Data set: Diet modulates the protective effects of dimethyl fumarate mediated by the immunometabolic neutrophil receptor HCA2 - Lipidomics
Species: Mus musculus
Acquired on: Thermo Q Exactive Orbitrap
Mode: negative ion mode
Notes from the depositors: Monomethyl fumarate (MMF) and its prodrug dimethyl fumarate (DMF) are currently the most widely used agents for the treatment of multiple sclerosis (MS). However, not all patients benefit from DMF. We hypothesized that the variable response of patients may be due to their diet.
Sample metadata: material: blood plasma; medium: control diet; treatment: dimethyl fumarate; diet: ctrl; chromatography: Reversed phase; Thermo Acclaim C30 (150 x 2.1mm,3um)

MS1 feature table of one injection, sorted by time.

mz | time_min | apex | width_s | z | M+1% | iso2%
557.8347 | 28.20 | 8.8e4 | 18 | - | - | -
674.7259 | 28.20 | 3.9e4 | 18 | - | - | -
714.4574 | 28.23 | 1.7e5 | 605 | 1 | 49 | -
798.5516 | 28.23 | 7.4e4 | 43 | - | - | -
826.5836 | 28.23 | 5.5e4 | 38 | - | - | -
788.5225 | 28.25 | 7.2e4 | 34 | - | - | -
771.5234 | 28.25 | 5.3e4 | 73 | - | - | -
706.4267 | 28.27 | 8.2e4 | 22 | - | - | -
649.3692 | 28.27 | 6.9e4 | 22 | - | - | -
854.6147 | 28.27 | 4.7e4 | 10 | - | - | -
756.5412 | 28.27 | 4.7e4 | 16 | - | - | -
789.5256 | 28.88 | 4.3e4 | 40 | - | - | -
861.8281 | 28.90 | 4.1e4 | 10 | - | - | -
673.4495 | 28.95 | 3.6e4 | 20 | - | - | -
650.3630 | 28.97 | 6.1e4 | 42 | - | - | -
790.5216 | 28.97 | 3.4e4 | 67 | - | - | -
1137.9293 | 28.99 | 4.1e4 | 23 | - | - | -
704.8160 | 28.99 | 3.5e4 | 33 | - | - | -
1065.8156 | 29.28 | 4.4e4 | 481 | - | - | -
731.8823 | 29.44 | 4.6e4 | 6 | - | - | -
1408.7383 | 29.53 | 3.5e4 | 16 | - | - | -
634.8892 | 29.65 | 3.7e4 | 42 | - | - | -
915.8018 | 29.69 | 4.0e4 | 77 | - | - | -
760.4913 | 29.71 | 1.0e5 | 90 | - | - | -
696.3974 | 29.71 | 4.0e4 | 173 | - | - | -
700.4782 | 29.74 | 9.3e4 | 379 | - | - | -
589.8797 | 29.74 | 5.5e4 | 23 | - | - | -
640.3342 | 29.76 | 3.5e4 | 24 | - | - | -
1011.8455 | 30.00 | 4.5e4 | 63 | - | - | -
946.8382 | 30.12 | 3.6e4 | 154 | - | - | -
566.9012 | 30.48 | 3.4e4 | 36 | - | - | -
1133.7987 | 30.54 | 3.9e4 | 147 | - | - | -
983.7888 | 30.54 | 3.6e4 | 129 | - | - | -
667.3718 | 30.69 | 4.2e4 | 80 | - | - | -
695.4027 | 30.69 | 3.4e4 | 34 | - | - | -
799.5548 | 30.79 | 4.5e4 | 29 | - | - | -
1165.9590 | 30.88 | 4.0e4 | 69 | - | - | -
634.8886 | 31.57 | 4.1e4 | 5 | - | - | -
702.8765 | 31.57 | 3.7e4 | 27 | - | - | -
566.9012 | 31.57 | 3.4e4 | 52 | - | - | -
762.4896 | 31.79 | 4.0e4 | 174 | 1 | 42 | -
1201.7835 | 32.05 | 3.5e4 | 88 | 1 | 60 | -
659.3977 | 32.14 | 7.0e4 | 100 | - | - | -
1296.8042 | 32.21 | 3.4e4 | 296 | - | - | -
674.7257 | 32.43 | 4.4e4 | 31 | - | - | -
711.8395 | 32.52 | 7.3e4 | 527 | - | - | -
638.8217 | 32.54 | 5.4e4 | 151 | - | - | -
575.8640 | 32.54 | 4.8e4 | 546 | - | - | -
643.8519 | 32.57 | 8.0e4 | 479 | - | - | -
816.5537 | 33.28 | 6.8e4 | 92 | - | - | -
718.4805 | 33.28 | 4.5e4 | 93 | 1 | 49 | -
882.6456 | 33.28 | 3.9e4 | 73 | 1 | 52 | -
756.5042 | 33.41 | 3.7e4 | 39 | - | - | -
438.0986 | 33.95 | 9.6e4 | 605 | - | - | -
793.8398 | 33.95 | 5.0e4 | 48 | - | - | -
553.8400 | 33.95 | 4.7e4 | 33 | - | - | -
469.7815 | 33.95 | 4.0e4 | 19 | - | - | -
380.9215 | 33.95 | 3.6e4 | 50 | - | - | -
817.5567 | 33.95 | 3.5e4 | 53 | - | - | -
742.4888 | 33.97 | 1.3e5 | 285 | - | - | -
761.4939 | 33.97 | 6.0e4 | 29 | - | - | -
701.4810 | 33.97 | 4.3e4 | 52 | - | - | -
827.5859 | 33.97 | 3.5e4 | 60 | - | - | -
686.4259 | 33.99 | 2.6e5 | 535 | 1 | 48 | 13
658.3946 | 34.08 | 1.5e5 | 192 | - | - | -
732.4599 | 34.08 | 1.3e5 | 407 | 1 | 50 | 47
420.8413 | 34.08 | 1.1e5 | 44 | - | - | -
666.3681 | 34.08 | 8.0e4 | 29 | - | - | -
434.8568 | 34.08 | 7.1e4 | 113 | - | - | -
743.4919 | 34.08 | 6.9e4 | 267 | - | - | -
670.7314 | 34.08 | 6.2e4 | 17 | - | - | -
690.4489 | 34.08 | 6.1e4 | 50 | - | - | -
728.5094 | 34.08 | 6.0e4 | 233 | - | - | -
725.8522 | 34.08 | 5.6e4 | 42 | - | - | -
551.7851 | 34.08 | 5.4e4 | 36 | - | - | -
488.8288 | 34.08 | 5.2e4 | 44 | - | - | -
638.3368 | 34.08 | 4.9e4 | 144 | 1 | 40 | -
502.8451 | 34.08 | 4.3e4 | 89 | - | - | -
537.7693 | 34.08 | 4.1e4 | 19 | - | - | -
784.5722 | 34.08 | 4.0e4 | 166 | - | - | -
688.7410 | 34.08 | 3.8e4 | 25 | - | - | -
570.8336 | 34.08 | 3.6e4 | 87 | - | - | -
842.7839 | 34.08 | 3.5e4 | 38 | - | - | -
434.8933 | 34.08 | 3.5e4 | 91 | - | - | -
861.8278 | 34.08 | 3.4e4 | 91 | - | - | -
750.4625 | 34.08 | 3.4e4 | 40 | - | - | -
676.3970 | 34.10 | 2.8e5 | 148 | 1 | 44 | 38
704.4284 | 34.10 | 1.9e5 | 384 | 1 | 51 | -
648.3657 | 34.10 | 1.7e5 | 145 | - | - | -
366.8692 | 34.10 | 1.3e5 | 34 | - | - | -
770.5201 | 34.10 | 1.0e5 | 363 | - | - | -
700.4421 | 34.10 | 7.2e4 | 144 | 1 | 45 | -
779.8271 | 34.10 | 6.7e4 | 617 | - | - | -
428.0697 | 34.10 | 6.4e4 | 335 | - | - | -
657.8667 | 34.10 | 5.9e4 | 524 | - | - | -
847.8143 | 34.10 | 5.7e4 | 314 | - | - | -
728.4732 | 34.10 | 5.6e4 | 88 | - | - | -
694.3996 | 34.10 | 5.5e4 | 41 | 1 | 53 | -
672.4457 | 34.10 | 5.3e4 | 57 | - | - | -
668.3655 | 34.10 | 5.0e4 | 65 | 1 | 55 | -
844.5850 | 34.10 | 4.7e4 | 85 | 1 | 48 | -
706.8094 | 34.10 | 4.5e4 | 32 | - | - | -
672.4118 | 34.10 | 4.2e4 | 41 | 1 | 48 | -
774.7964 | 34.10 | 3.9e4 | 96 | - | - | -
662.4177 | 34.10 | 3.9e4 | 58 | - | - | -
473.0913 | 34.10 | 3.7e4 | 16 | - | - | -
707.4287 | 34.10 | 3.5e4 | 37 | - | - | -
910.7716 | 34.34 | 4.4e4 | 254 | - | - | -
1046.7475 | 34.85 | 3.4e4 | 280 | - | - | -
507.8760 | 34.89 | 4.1e4 | 125 | - | - | -
1190.7576 | 34.91 | 4.5e4 | 90 | - | - | -
746.5118 | 35.00 | 3.5e4 | 42 | - | - | -
1105.8124 | 35.05 | 3.5e4 | 31 | - | - | -
1037.8255 | 35.40 | 3.8e4 | 57 | 1 | 72 | -
571.8500 | 35.67 | 2.5e5 | 12 | 1 | 21 | -
352.8537 | 35.67 | 2.1e5 | 25 | - | - | -
557.8340 | 35.67 | 1.7e5 | 16 | - | - | -
585.8657 | 35.67 | 1.3e5 | 16 | - | - | -
366.9056 | 35.67 | 9.5e4 | 16 | - | - | -
567.8557 | 35.67 | 8.4e4 | 12 | - | - | -
553.8397 | 35.67 | 7.8e4 | 11 | - | - | -
483.7971 | 35.67 | 6.1e4 | 12 | - | - | -
569.8543 | 35.67 | 6.0e4 | 6 | - | - | -
624.8041 | 35.67 | 5.8e4 | 62 | - | - | -
684.7468 | 35.67 | 5.0e4 | 13 | - | - | -
380.9214 | 35.67 | 4.9e4 | 11 | - | - | -
581.8710 | 35.67 | 4.8e4 | 16 | - | - | -
380.8851 | 35.67 | 4.6e4 | 16 | - | - | -
599.8814 | 35.67 | 4.5e4 | 15 | - | - | -
793.8401 | 35.67 | 4.5e4 | 28 | - | - | -
479.8026 | 35.67 | 4.0e4 | 20 | - | - | -
707.8241 | 35.67 | 3.7e4 | 13 | - | - | -
555.8387 | 35.67 | 3.7e4 | 8 | - | - | -
556.8165 | 35.67 | 3.7e4 | 182 | - | - | -
583.8697 | 35.67 | 3.7e4 | 16 | - | - | -
565.8006 | 35.67 | 3.6e4 | 21 | - | - | -
528.8161 | 35.67 | 3.5e4 | 61 | - | - | -
465.7871 | 35.67 | 3.4e4 | 32 | - | - | -
872.6168 | 35.71 | 3.4e4 | 17 | - | - | -
1340.7480 | 35.93 | 3.4e4 | 39 | - | - | -
656.7157 | 35.95 | 3.4e4 | 31 | - | - | -
1027.8320 | 36.12 | 3.6e4 | 43 | - | - | -
861.8276 | 36.29 | 3.8e4 | 60 | - | - | -
557.8343 | 36.51 | 1.1e5 | 11 | 1 | 20 | -
500.7847 | 36.51 | 7.9e4 | 19 | - | - | -
670.7315 | 36.51 | 6.5e4 | 13 | - | - | -
684.7473 | 36.54 | 4.3e4 | 12 | - | - | -
514.8003 | 36.56 | 7.8e4 | 171 | - | - | -
674.7254 | 36.56 | 4.9e4 | 13 | - | - | -
503.8817 | 36.67 | 4.8e4 | 7 | - | - | -
684.9166 | 36.69 | 1.0e5 | 12 | - | - | -
1092.8424 | 36.69 | 9.4e4 | 9 | - | - | -
997.3214 | 36.69 | 9.1e4 | 12 | 2 | 194 | -
793.3612 | 36.69 | 6.7e4 | 12 | - | - | -
383.9821 | 36.69 | 6.4e4 | 14 | - | - | -
1408.7369 | 36.69 | 5.2e4 | 10 | - | - | -
1064.8104 | 36.75 | 6.9e5 | 9 | 1 | 21 | -
670.9013 | 36.75 | 6.8e5 | 10 | - | - | -
534.9258 | 36.75 | 6.1e5 | 10 | 1 | 7 | -
874.8640 | 36.75 | 6.0e5 | 10 | 1 | 22 | -
452.9226 | 36.75 | 5.7e5 | 9 | - | - | -
942.8516 | 36.75 | 5.5e5 | 10 | 1 | 15 | -
1010.8394 | 36.75 | 4.2e5 | 10 | - | - | -
1132.7975 | 36.75 | 3.9e5 | 10 | 1 | 31 | -
1078.8264 | 36.75 | 3.7e5 | 10 | 1 | 29 | -
1200.7848 | 36.75 | 3.5e5 | 9 | 1 | 31 | -
1146.8148 | 36.75 | 3.2e5 | 10 | 1 | 21 | -
1214.8017 | 36.75 | 3.0e5 | 9 | 1 | 29 | -
1282.7883 | 36.75 | 2.8e5 | 9 | 1 | 31 | -
1336.7602 | 36.75 | 2.7e5 | 9 | 1 | 27 | -
1268.7705 | 36.75 | 2.7e5 | 9 | - | - | -
1003.8311 | 36.75 | 2.7e5 | 9 | - | - | -
1037.8239 | 36.75 | 2.6e5 | 9 | - | - | -
1105.8128 | 36.75 | 2.6e5 | 9 | 1 | 30 | -
894.8424 | 36.75 | 2.4e5 | 10 | - | - | -
1071.8190 | 36.75 | 2.4e5 | 13 | 1 | 32 | -
1404.7474 | 36.75 | 2.3e5 | 9 | 1 | 32 | -
466.9380 | 36.75 | 2.3e5 | 9 | - | - | -
1350.7755 | 36.75 | 2.2e5 | 9 | 1 | 67 | -
962.8295 | 36.75 | 2.1e5 | 9 | - | - | -
1030.8164 | 36.75 | 2.1e5 | 9 | - | - | -
1044.8335 | 36.75 | 2.1e5 | 13 | - | - | -
765.8745 | 36.75 | 2.1e5 | 9 | - | - | -
935.8446 | 36.75 | 2.1e5 | 10 | - | - | -
867.8568 | 36.75 | 2.1e5 | 10 | - | - | -
758.8662 | 36.75 | 2.0e5 | 9 | - | - | -
901.8488 | 36.75 | 2.0e5 | 7 | - | - | -
1418.7611 | 36.75 | 1.9e5 | 9 | - | - | -
384.9350 | 36.75 | 1.9e5 | 10 | - | - | -
1486.7490 | 36.75 | 1.9e5 | 10 | - | - | -
799.8681 | 36.75 | 1.9e5 | 9 | - | - | -
969.8383 | 36.75 | 1.8e5 | 9 | - | - | -
316.9474 | 36.75 | 1.8e5 | 14 | - | - | -
1098.8035 | 36.75 | 1.7e5 | 13 | - | - | -
1173.7981 | 36.75 | 1.7e5 | 10 | - | - | -
731.8811 | 36.75 | 1.6e5 | 9 | - | - | -
826.8544 | 36.75 | 1.6e5 | 9 | - | - | -
833.8625 | 36.75 | 1.6e5 | 9 | - | - | -
820.8925 | 36.75 | 1.5e5 | 10 | - | - | -
1377.7610 | 36.75 | 1.5e5 | 9 | 1 | 35 | -
